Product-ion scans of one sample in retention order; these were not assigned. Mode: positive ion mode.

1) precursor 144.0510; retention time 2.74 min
|m/z|相対強度|
|---|---|
|51.031|6|
|77.037|18|
|90.053|5|
|91.049|10|
|91.055|16|
|91.063|5|
|101.035|9|
|102.046|9|
|103.057|13|
|105.071|5|
|115.055|100|
|116.049|9|
|116.056|26|
|116.063|14|
|117.053|27|
|117.060|48|
|117.068|7|
|117.079|8|
|118.063|13|
|118.071|23|
|126.048|20|
|127.054|69|
|127.063|22|
|128.051|46|
|128.061|11|
|129.054|8|
|142.069|10|
|144.051|4|

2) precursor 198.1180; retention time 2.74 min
|m/z|相対強度|
|---|---|
|70.071|25|
|79.058|20|
|81.070|17|
|93.072|9|
|95.064|10|
|98.102|16|
|100.077|14|
|108.092|11|
|116.052|14|
|116.979|24|
|117.058|11|
|119.049|11|
|122.098|58|
|123.081|100|
|123.089|41|
|128.051|24|
|128.064|12|
|129.052|27|
|130.073|11|
|141.098|9|
|143.064|69|
|144.077|20|
|152.074|12|
|153.077|16|
|158.061|13|
|170.070|21|
|180.132|11|
|196.098|14|

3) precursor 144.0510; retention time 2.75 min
|m/z|相対強度|
|---|---|
|77.038|26|
|81.075|3|
|91.054|41|
|101.039|9|
|102.047|4|
|102.054|6|
|103.053|14|
|103.060|8|
|104.058|5|
|115.056|100|
|116.055|7|
|116.060|16|
|116.071|7|
|117.055|17|
|117.063|27|
|117.074|22|
|118.060|5|
|118.071|13|
|126.048|6|
|127.055|59|
|127.063|11|
|128.046|15|
|128.053|46|
|128.062|9|
|129.052|8|
|129.066|10|
|142.064|8|
|142.071|7|

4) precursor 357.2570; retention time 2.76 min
|m/z|相対強度|
|---|---|
|98.094|8|
|100.112|84|
|101.116|13|
|114.091|100|
|117.133|10|
|117.140|14|
|126.091|10|
|160.071|10|
|160.083|8|
|163.137|14|
|180.148|8|
|196.169|12|
|197.136|10|
|206.122|11|
|209.165|35|
|210.150|9|
|213.195|83|
|221.104|14|
|224.139|16|
|227.179|53|
|229.063|8|
|230.222|22|
|241.165|23|
|244.204|19|
|269.078|13|
|282.215|8|
|322.249|36|
|340.263|35|

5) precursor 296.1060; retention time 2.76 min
|m/z|相対強度|
|---|---|
|81.076|5|
|119.053|6|
|120.047|6|
|121.038|8|
|121.061|7|
|135.083|6|
|137.031|6|
|148.998|6|
|150.093|21|
|162.091|9|
|164.094|100|
|165.097|18|
|174.062|8|
|175.097|13|
|176.077|16|
|177.091|8|
|177.990|8|
|194.089|9|
|203.110|6|
|208.079|8|
|218.106|6|
|221.025|5|
|221.115|10|
|228.036|6|
|236.116|7|
|236.169|11|
|250.118|8|
|255.085|8|

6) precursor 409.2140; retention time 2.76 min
|m/z|相対強度|
|---|---|
|76.055|12|
|118.046|11|
|120.070|9|
|120.081|11|
|121.097|10|
|125.071|9|
|137.127|9|
|160.073|42|
|166.090|9|
|177.098|30|
|178.063|9|
|190.092|14|
|215.120|15|
|237.123|84|
|240.052|9|
|258.127|11|
|261.059|15|
|280.164|9|
|282.176|19|
|287.100|10|
|289.138|12|
|292.123|13|
|350.167|9|
|350.209|100|
|368.148|10|
|391.232|20|
|392.248|18|
|409.209|45|

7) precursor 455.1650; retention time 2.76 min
|m/z|相対強度|
|---|---|
|84.044|19|
|120.079|3|
|139.051|4|
|165.055|5|
|212.066|3|
|224.107|6|
|229.093|6|
|257.094|100|
|258.095|8|
|270.109|12|
|270.123|3|

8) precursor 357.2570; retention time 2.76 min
|m/z|相対強度|
|---|---|
|100.112|62|
|114.093|100|
|117.141|12|
|126.089|4|
|131.118|12|
|144.104|5|
|178.126|7|
|186.153|5|
|196.172|8|
|206.120|11|
|209.165|52|
|210.119|5|
|210.155|5|
|210.178|6|
|213.193|25|
|213.209|6|
|224.129|17|
|227.176|29|
|227.199|4|
|230.235|4|
|238.113|4|
|241.117|4|
|241.157|9|
|322.244|13|
|322.259|7|
|339.277|5|
|340.262|15|
|340.275|4|

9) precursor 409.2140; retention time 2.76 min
|m/z|相対強度|
|---|---|
|72.085|8|
|84.053|10|
|102.054|8|
|112.051|11|
|120.082|30|
|122.079|9|
|135.082|11|
|160.067|9|
|160.074|16|
|168.084|10|
|177.101|30|
|181.068|12|
|199.069|9|
|213.122|10|
|215.119|16|
|217.093|8|
|231.113|8|
|237.117|20|
|237.128|52|
|250.088|11|
|263.106|16|
|272.149|17|
|317.134|17|
|328.127|10|
|350.199|63|
|350.212|100|
|351.203|21|
|391.230|10|

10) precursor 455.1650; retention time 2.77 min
|m/z|相対強度|
|---|---|
|84.045|22|
|84.050|7|
|114.056|4|
|120.085|6|
|136.081|4|
|139.049|8|
|165.056|5|
|184.073|4|
|224.106|5|
|229.100|17|
|257.092|100|
|258.097|16|
|270.114|18|
|288.101|3|

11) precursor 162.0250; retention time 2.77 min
|m/z|相対強度|
|---|---|
|80.046|4|
|80.936|4|
|82.023|5|
|89.035|17|
|89.041|52|
|90.041|9|
|91.052|7|
|92.054|10|
|94.068|14|
|103.062|6|
|105.062|6|
|105.071|6|
|107.047|5|
|107.071|8|
|116.050|97|
|117.057|8|
|118.068|11|
|119.072|6|
|121.081|6|
|121.094|5|
|122.065|9|
|134.101|5|
|143.074|6|
|144.045|100|
|145.049|8|
|147.068|10|
|147.075|9|
|147.098|4|

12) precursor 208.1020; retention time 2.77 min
|m/z|相対強度|
|---|---|
|81.045|15|
|84.957|20|
|84.963|56|
|108.044|45|
|109.094|10|
|116.060|12|
|121.089|27|
|127.051|17|
|132.078|11|
|134.079|12|
|134.095|13|
|137.094|9|
|143.083|9|
|146.096|10|
|147.106|19|
|148.116|45|
|149.067|10|
|149.120|36|
|150.125|16|
|162.091|10|
|162.128|53|
|163.124|9|
|163.139|12|
|178.089|46|
|179.093|12|
|192.099|33|
|192.110|31|
|193.111|100|

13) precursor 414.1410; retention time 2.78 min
|m/z|相対強度|
|---|---|
|118.068|30|
|120.077|12|
|120.085|17|
|123.043|11|
|136.078|100|
|137.078|9|
|142.061|8|
|147.044|13|
|160.077|20|
|165.053|62|
|165.065|24|
|166.060|12|
|172.076|8|
|175.088|42|
|182.083|32|
|183.084|15|
|184.077|10|
|187.086|12|
|188.069|8|
|203.079|9|
|203.090|20|
|205.104|11|
|224.105|15|
|225.121|8|
|233.088|23|
|233.097|55|
|270.108|40|
|270.121|19|

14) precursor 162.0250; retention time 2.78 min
|m/z|相対強度|
|---|---|
|77.037|7|
|80.053|9|
|84.955|10|
|89.039|16|
|91.055|15|
|92.050|7|
|102.041|8|
|104.051|12|
|105.034|20|
|105.076|9|
|107.054|7|
|107.078|14|
|111.027|10|
|116.050|100|
|116.059|37|
|119.078|9|
|120.051|9|
|122.051|7|
|133.088|15|
|135.045|6|
|143.079|7|
|144.039|11|
|144.047|41|
|145.045|13|
|145.080|20|
|146.099|13|
|147.106|7|
|162.024|15|

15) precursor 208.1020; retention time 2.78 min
|m/z|相対強度|
|---|---|
|84.959|35|
|84.967|32|
|106.062|14|
|108.047|38|
|108.054|16|
|120.088|11|
|121.090|24|
|121.098|16|
|127.045|14|
|127.054|55|
|127.065|13|
|134.081|11|
|134.104|24|
|135.111|27|
|135.117|13|
|136.077|12|
|147.088|12|
|149.126|35|
|162.128|52|
|164.156|15|
|175.078|12|
|178.088|60|
|179.093|20|
|190.123|17|
|192.102|69|
|193.112|100|
|193.120|41|
|194.116|13|

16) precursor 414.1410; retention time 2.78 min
|m/z|相対強度|
|---|---|
|97.040|13|
|118.067|60|
|119.050|21|
|120.080|17|
|136.065|17|
|136.077|100|
|144.083|26|
|146.062|11|
|165.055|95|
|165.068|19|
|175.087|45|
|175.102|13|
|182.080|19|
|184.076|17|
|188.068|11|
|203.081|13|
|205.094|24|
|205.106|18|
|215.084|26|
|224.105|17|
|225.112|11|
|233.095|40|
|233.104|18|
|234.110|12|
|270.111|48|
|270.122|29|
|282.112|13|
|396.267|18|

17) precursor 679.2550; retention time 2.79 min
|m/z|相対強度|
|---|---|
|126.057|14|
|138.058|23|
|144.065|5|
|144.071|4|
|148.063|29|
|149.070|4|
|168.068|18|
|168.081|4|
|186.073|17|
|204.090|79|
|205.092|5|
|259.149|4|
|291.122|30|
|291.140|6|
|301.140|32|
|329.135|100|
|330.145|17|
|430.125|4|
|466.460|4|
|476.171|5|
|476.191|27|
|477.189|10|
|477.216|3|
|496.180|3|
|496.211|3|
|504.191|3|
|570.094|4|
|594.238|5|

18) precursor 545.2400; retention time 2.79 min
|m/z|相対強度|
|---|---|
|99.090|9|
|99.096|13|
|120.080|24|
|120.086|17|
|127.085|37|
|127.091|100|
|146.064|25|
|148.079|10|
|208.100|11|
|209.151|13|
|216.185|10|
|219.151|52|
|220.103|11|
|238.105|11|
|245.129|61|
|246.132|12|
|247.120|10|
|265.121|29|
|266.119|14|
|269.985|15|
|282.116|12|
|282.129|29|
|347.188|11|
|364.179|13|
|364.192|58|
|388.021|9|
|453.088|10|
|529.310|10|

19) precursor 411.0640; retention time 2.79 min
|m/z|相対強度|
|---|---|
|114.059|11|
|120.079|9|
|121.069|21|
|136.063|9|
|141.101|8|
|145.068|29|
|148.085|8|
|149.102|8|
|160.076|9|
|164.076|12|
|174.110|12|
|178.093|10|
|198.086|11|
|207.107|11|
|220.142|16|
|229.120|9|
|235.059|100|
|256.119|9|
|274.140|12|
|281.115|9|
|282.117|11|
|290.146|12|
|310.095|13|
|335.066|10|
|351.159|9|
|351.241|10|
|376.244|9|
|393.221|21|

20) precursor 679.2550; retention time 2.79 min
|m/z|相対強度|
|---|---|
|116.066|7|
|138.057|33|
|148.059|18|
|148.070|25|
|168.068|26|
|186.082|19|
|204.083|31|
|204.094|18|
|205.092|9|
|246.124|8|
|255.119|12|
|273.112|10|
|274.109|8|
|291.125|79|
|295.030|9|
|301.144|30|
|329.136|100|
|329.150|18|
|330.139|15|
|347.138|7|
|476.184|23|
|478.142|6|
|519.253|10|
|532.200|6|
|533.097|6|
|607.231|12|
|621.284|6|
|644.189|7|

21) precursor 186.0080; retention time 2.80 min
|m/z|相対強度|
|---|---|
|101.034|6|
|102.033|4|
|104.027|10|
|115.055|40|
|116.049|4|
|127.058|5|
|128.050|100|
|129.055|6|
|130.031|12|
|142.067|34|
|143.074|6|
|154.066|22|

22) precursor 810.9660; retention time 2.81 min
|m/z|相対強度|
|---|---|
|96.054|4|
|110.060|4|
|110.068|7|
|126.054|14|
|128.074|16|
|138.051|15|
|138.061|14|
|146.084|7|
|168.066|13|
|170.083|56|
|171.093|4|
|188.094|91|
|189.096|6|
|204.079|8|
|204.093|14|
|218.064|21|
|218.076|5|
|405.144|13|
|405.168|11|
|421.146|40|
|423.161|11|
|423.187|4|
|424.191|9|
|608.234|100|
|609.236|26|
|609.264|7|
|647.370|4|
|776.312|6|

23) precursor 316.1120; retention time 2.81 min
|m/z|相対強度|
|---|---|
|143.060|6|
|170.070|7|
|197.085|15|
|198.090|100|
|199.094|11|

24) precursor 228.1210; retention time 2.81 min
|m/z|相対強度|
|---|---|
|79.055|12|
|79.059|15|
|95.088|12|
|100.075|100|
|112.055|11|
|113.107|12|
|115.058|12|
|117.054|9|
|121.028|9|
|122.096|14|
|123.078|11|
|128.066|20|
|128.075|22|
|129.065|11|
|130.064|12|
|132.092|9|
|136.083|12|
|139.020|18|
|149.067|9|
|150.098|9|
|154.061|12|
|156.058|9|
|156.084|11|
|157.084|10|
|173.123|11|
|183.057|14|
|187.059|17|
|194.081|9|

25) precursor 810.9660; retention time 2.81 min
|m/z|相対強度|
|---|---|
|126.053|9|
|126.061|10|
|128.072|16|
|138.057|17|
|170.082|50|
|171.095|8|
|186.082|9|
|188.093|100|
|204.081|6|
|204.094|17|
|218.066|10|
|236.082|8|
|388.147|17|
|388.171|8|
|405.150|29|
|406.148|12|
|421.146|47|
|422.148|27|
|423.169|12|
|424.156|6|
|565.305|8|
|608.228|69|
|608.251|17|
|609.245|19|
|610.247|6|
|623.137|9|
|633.103|6|
|692.705|17|

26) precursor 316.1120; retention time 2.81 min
|m/z|相対強度|
|---|---|
|143.063|6|
|170.071|7|
|197.084|11|
|198.091|100|
|199.095|11|

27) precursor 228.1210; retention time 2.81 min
|m/z|相対強度|
|---|---|
|70.066|12|
|82.033|13|
|85.042|17|
|95.053|10|
|96.071|12|
|96.080|18|
|97.980|16|
|100.077|100|
|107.065|16|
|109.066|9|
|121.104|10|
|125.027|8|
|128.068|15|
|132.081|13|
|139.114|10|
|140.106|9|
|144.049|12|
|144.061|12|
|145.993|8|
|146.079|14|
|147.098|10|
|148.116|14|
|154.068|16|
|156.055|35|
|156.100|12|
|183.069|30|
|211.064|9|
|212.124|9|

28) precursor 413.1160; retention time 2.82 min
|m/z|相対強度|
|---|---|
|120.068|8|
|136.062|100|
|137.069|4|
|162.042|100|
|163.047|4|
|281.100|24|

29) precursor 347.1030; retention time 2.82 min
|m/z|相対強度|
|---|---|
|85.067|7|
|86.099|29|
|98.105|7|
|109.034|9|
|114.095|11|
|122.028|9|
|143.060|7|
|146.061|12|
|155.060|8|
|160.072|11|
|185.041|17|
|185.076|58|
|185.088|12|
|195.102|7|
|198.088|7|
|203.052|27|
|215.121|11|
|221.071|10|
|223.059|8|
|228.128|8|
|237.137|7|
|247.108|9|
|261.167|11|
|283.155|10|
|285.134|9|
|289.099|10|
|301.127|100|
|304.105|7|

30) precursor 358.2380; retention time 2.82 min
|m/z|相対強度|
|---|---|
|100.112|52|
|111.051|9|
|114.090|61|
|114.098|18|
|120.085|13|
|137.062|12|
|144.071|10|
|162.093|14|
|165.102|10|
|167.070|11|
|180.085|9|
|195.135|10|
|196.171|16|
|209.163|11|
|210.155|10|
|211.183|10|
|213.195|100|
|214.198|15|
|227.142|10|
|227.176|14|
|230.222|29|
|231.232|15|
|284.071|10|
|322.242|15|
|322.255|20|
|340.262|45|
|341.118|11|
|341.242|13|

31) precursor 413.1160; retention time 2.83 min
|m/z|相対強度|
|---|---|
|120.064|8|
|136.064|100|
|162.042|75|
|163.046|5|
|184.075|4|
|281.102|25|
|368.007|4|

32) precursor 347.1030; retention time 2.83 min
|m/z|相対強度|
|---|---|
|79.060|30|
|83.054|15|
|85.035|21|
|86.097|61|
|97.070|34|
|99.051|22|
|100.112|14|
|105.070|15|
|112.042|21|
|126.068|16|
|130.054|17|
|135.085|23|
|141.110|17|
|174.090|19|
|185.077|62|
|185.084|31|
|191.083|14|
|200.089|18|
|203.055|17|
|215.114|21|
|226.143|23|
|252.132|17|
|301.123|81|
|301.136|100|
|301.165|15|
|302.134|27|
|303.088|16|
|319.153|37|

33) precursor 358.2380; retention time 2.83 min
|m/z|相対強度|
|---|---|
|83.087|8|
|100.112|44|
|108.083|5|
|112.082|6|
|114.093|53|
|115.091|7|
|116.108|6|
|139.081|6|
|176.153|5|
|177.085|6|
|179.070|6|
|183.106|6|
|196.168|11|
|196.176|6|
|209.170|7|
|213.197|100|
|214.198|9|
|219.040|6|
|224.098|9|
|230.226|22|
|240.120|6|
|242.028|7|
|258.136|7|
|302.132|7|
|322.253|21|
|323.250|9|
|340.261|22|
|341.273|17|

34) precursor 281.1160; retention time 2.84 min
|m/z|相対強度|
|---|---|
|94.065|24|
|105.029|8|
|105.036|8|
|105.045|9|
|107.093|9|
|108.084|9|
|127.082|10|
|130.063|15|
|136.063|11|
|146.061|22|
|147.093|37|
|148.094|9|
|152.065|22|
|153.102|23|
|162.042|22|
|167.086|100|
|173.114|9|
|178.088|8|
|191.085|22|
|195.084|21|
|200.124|10|
|208.109|11|
|208.118|20|
|219.081|24|
|223.077|37|
|236.112|39|
|236.134|9|
|265.088|8|

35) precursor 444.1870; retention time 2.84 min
|m/z|相対強度|
|---|---|
|72.080|100|
|72.086|55|
|100.040|6|
|107.097|6|
|118.066|54|
|120.079|10|
|120.087|8|
|136.072|6|
|146.060|9|
|148.078|9|
|158.104|6|
|164.069|18|
|165.059|6|
|166.038|6|
|174.059|80|
|175.062|11|
|182.080|30|
|182.092|15|
|192.068|43|
|193.063|6|
|202.096|11|
|250.053|6|
|263.139|90|
|263.148|33|
|264.149|23|
|277.091|8|
|283.107|6|
|374.130|10|

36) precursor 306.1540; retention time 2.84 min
|m/z|相対強度|
|---|---|
|99.045|100|
|115.052|6|
|116.048|13|
|120.046|17|
|130.032|7|
|130.064|8|
|143.063|25|
|144.068|8|
|146.119|7|
|148.117|6|
|149.024|12|
|157.085|22|
|158.097|12|
|160.081|6|
|171.069|6|
|172.041|14|
|174.054|9|
|186.056|31|
|186.173|10|
|188.075|6|
|191.031|6|
|203.074|8|
|206.054|13|
|230.117|6|
|232.062|6|
|252.073|7|
|277.174|7|
|286.151|6|

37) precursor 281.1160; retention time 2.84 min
|m/z|相対強度|
|---|---|
|94.064|22|
|105.037|45|
|120.045|15|
|124.082|9|
|133.037|9|
|136.072|14|
|146.058|23|
|146.065|12|
|147.095|100|
|153.079|11|
|153.102|39|
|166.083|15|
|167.085|98|
|167.093|32|
|170.117|10|
|174.057|10|
|181.102|9|
|191.089|10|
|192.109|9|
|195.076|14|
|207.081|11|
|208.115|11|
|219.081|10|
|223.078|30|
|233.182|11|
|236.107|23|
|236.119|18|
|263.148|11|

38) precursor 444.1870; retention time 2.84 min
|m/z|相対強度|
|---|---|
|72.081|100|
|91.053|4|
|91.061|5|
|98.098|4|
|118.066|50|
|119.071|5|
|120.082|27|
|136.076|9|
|136.084|4|
|146.059|10|
|147.067|4|
|157.098|8|
|164.071|23|
|165.056|9|
|174.055|96|
|174.128|4|
|175.057|7|
|175.065|4|
|182.083|30|
|192.068|41|
|193.083|4|
|219.144|5|
|228.103|5|
|263.140|87|
|264.141|14|
|270.111|5|
|385.154|5|
|426.263|5|

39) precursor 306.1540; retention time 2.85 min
|m/z|相対強度|
|---|---|
|71.050|22|
|99.044|94|
|100.047|11|
|107.038|9|
|116.055|11|
|127.078|15|
|128.034|11|
|130.061|10|
|143.061|61|
|148.074|10|
|154.049|11|
|157.086|100|
|158.101|16|
|162.106|12|
|172.049|18|
|174.055|17|
|174.067|21|
|176.117|15|
|184.107|11|
|186.062|37|
|187.068|18|
|194.071|20|
|206.058|13|
|229.066|10|
|229.097|11|
|232.062|12|
|246.178|12|
|248.150|10|

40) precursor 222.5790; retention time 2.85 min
|m/z|相対強度|
|---|---|
|72.081|18|
|77.038|3|
|91.055|100|
|92.057|7|
|95.051|15|
|103.055|40|
|117.059|4|
|118.066|86|
|119.050|38|
|119.069|6|
|120.054|5|
|120.082|21|
|121.092|3|
|123.046|31|
|136.077|60|
|137.081|3|
|147.044|5|
|165.059|5|

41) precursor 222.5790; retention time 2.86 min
|m/z|相対強度|
|---|---|
|72.076|6|
|72.079|14|
|72.085|9|
|91.053|69|
|91.059|63|
|92.058|10|
|95.051|14|
|103.052|17|
|103.059|8|
|106.068|3|
|117.059|6|
|118.066|100|
|119.051|47|
|119.069|7|
|120.054|4|
|120.081|28|
|120.088|7|
|121.027|4|
|123.045|46|
|135.101|4|
|136.077|71|
|137.052|5|
|137.083|9|
|147.043|10|
|150.038|4|
|161.069|4|
|165.050|5|
|165.057|9|

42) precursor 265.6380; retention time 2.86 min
|m/z|相対強度|
|---|---|
|72.076|5|
|72.084|10|
|73.087|4|
|77.039|8|
|77.044|6|
|91.053|4|
|103.025|4|
|107.050|100|
|107.059|23|
|118.066|3|
|137.127|4|
|140.088|4|
|160.108|4|
|200.102|4|
|210.096|5|
|219.151|12|
|220.138|5|

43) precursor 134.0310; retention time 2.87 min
|m/z|相対強度|
|---|---|
|51.029|5|
|65.039|58|
|77.037|20|
|77.043|33|
|79.055|5|
|89.044|12|
|91.043|13|
|91.053|17|
|91.061|11|
|93.031|13|
|93.040|12|
|94.043|6|
|95.055|10|
|102.048|11|
|105.063|4|
|106.068|10|
|107.049|100|
|107.054|35|
|108.050|7|
|115.054|15|
|115.063|11|
|116.048|5|
|116.064|6|
|117.067|4|
|118.048|5|
|118.067|8|
|119.040|43|
|120.060|5|

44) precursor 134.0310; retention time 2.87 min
|m/z|相対強度|
|---|---|
|65.033|5|
|65.040|18|
|77.041|73|
|79.052|6|
|81.035|6|
|89.041|5|
|91.054|16|
|92.048|10|
|92.062|6|
|93.024|5|
|93.033|30|
|93.061|6|
|94.067|5|
|95.049|10|
|99.133|9|
|105.053|5|
|106.068|5|
|107.050|100|
|116.049|16|
|118.066|12|
|119.036|6|
|119.066|5|
|119.072|8|

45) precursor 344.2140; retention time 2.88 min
|m/z|相対強度|
|---|---|
|86.104|90|
|100.079|27|
|107.092|35|
|109.073|54|
|112.044|32|
|112.053|58|
|114.092|100|
|118.085|25|
|120.081|52|
|125.061|26|
|128.075|30|
|151.095|30|
|159.078|26|
|160.082|32|
|161.025|35|
|171.995|25|
|177.107|45|
|196.069|35|
|197.106|38|
|200.132|37|
|214.148|66|
|226.118|26|
|231.179|35|
|266.157|27|
|281.111|29|
|299.050|29|
|309.193|25|
|327.237|36|

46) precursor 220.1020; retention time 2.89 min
|m/z|相対強度|
|---|---|
|121.088|6|
|121.098|5|
|138.055|25|
|145.076|7|
|145.085|6|
|145.093|12|
|146.097|11|
|160.112|100|
|161.116|11|
|172.115|4|

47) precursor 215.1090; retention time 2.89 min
|m/z|相対強度|
|---|---|
|60.049|9|
|74.024|5|
|74.032|4|
|85.068|5|
|95.068|5|
|115.052|14|
|116.053|6|
|118.069|15|
|118.960|4|
|120.050|4|
|122.099|4|
|128.055|7|
|131.083|7|
|133.052|4|
|142.065|8|
|147.071|6|
|148.085|6|
|157.113|9|
|159.020|7|
|168.070|8|
|169.077|100|
|170.063|8|
|170.074|20|
|171.071|5|
|174.084|7|
|187.057|8|
|198.133|5|
|201.084|9|

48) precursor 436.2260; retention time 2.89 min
|m/z|相対強度|
|---|---|
|94.068|12|
|111.115|11|
|116.109|13|
|129.102|14|
|140.088|11|
|144.066|12|
|172.066|11|
|193.058|14|
|193.131|11|
|215.111|11|
|215.157|14|
|227.106|55|
|229.118|11|
|232.089|11|
|244.133|12|
|280.160|100|
|280.173|59|
|281.163|11|
|292.158|30|
|292.168|90|
|293.168|30|
|299.095|21|
|303.148|21|
|317.122|21|
|343.200|11|
|379.222|15|
|418.232|14|
|436.225|29|

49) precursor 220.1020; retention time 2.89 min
|m/z|相対強度|
|---|---|
|55.054|3|
|93.053|4|
|94.068|6|
|121.084|4|
|121.091|4|
|133.095|5|
|138.057|49|
|144.086|3|
|145.081|11|
|145.092|16|
|146.099|13|
|147.095|3|
|148.109|5|
|160.113|100|
|161.118|9|
|166.131|4|

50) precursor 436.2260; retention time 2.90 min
|m/z|相対強度|
|---|---|
|107.054|22|
|115.083|35|
|127.057|56|
|174.154|31|
|177.112|39|
|183.085|20|
|188.105|23|
|196.058|32|
|200.036|23|
|216.065|20|
|218.089|30|
|224.098|23|
|226.133|22|
|248.135|21|
|251.025|22|
|254.151|27|
|259.300|21|
|273.138|22|
|276.150|23|
|280.166|100|
|281.146|21|
|292.160|61|
|292.173|68|
|304.138|24|
|334.159|21|
|338.790|32|
|391.116|23|
|419.237|26|

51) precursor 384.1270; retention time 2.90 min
|m/z|相対強度|
|---|---|
|85.041|16|
|97.070|9|
|106.067|13|
|119.039|11|
|119.051|24|
|120.076|16|
|123.042|11|
|130.069|24|
|132.081|100|
|132.087|36|
|133.091|8|
|136.077|78|
|147.047|26|
|149.027|16|
|159.024|11|
|165.056|73|
|175.088|63|
|175.097|19|
|182.088|9|
|203.085|74|
|207.098|9|
|215.114|17|
|224.107|28|
|227.058|10|
|236.129|11|
|270.111|28|
|270.123|17|
|278.054|12|

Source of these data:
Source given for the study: cover crops
Study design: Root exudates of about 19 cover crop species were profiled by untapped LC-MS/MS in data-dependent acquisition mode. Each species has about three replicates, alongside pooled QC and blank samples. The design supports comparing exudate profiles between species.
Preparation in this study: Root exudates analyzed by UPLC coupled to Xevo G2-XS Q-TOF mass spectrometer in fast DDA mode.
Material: root exudate
Data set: CoverCrop RootExudates LCMS/MS DDA
Tags: cover crops
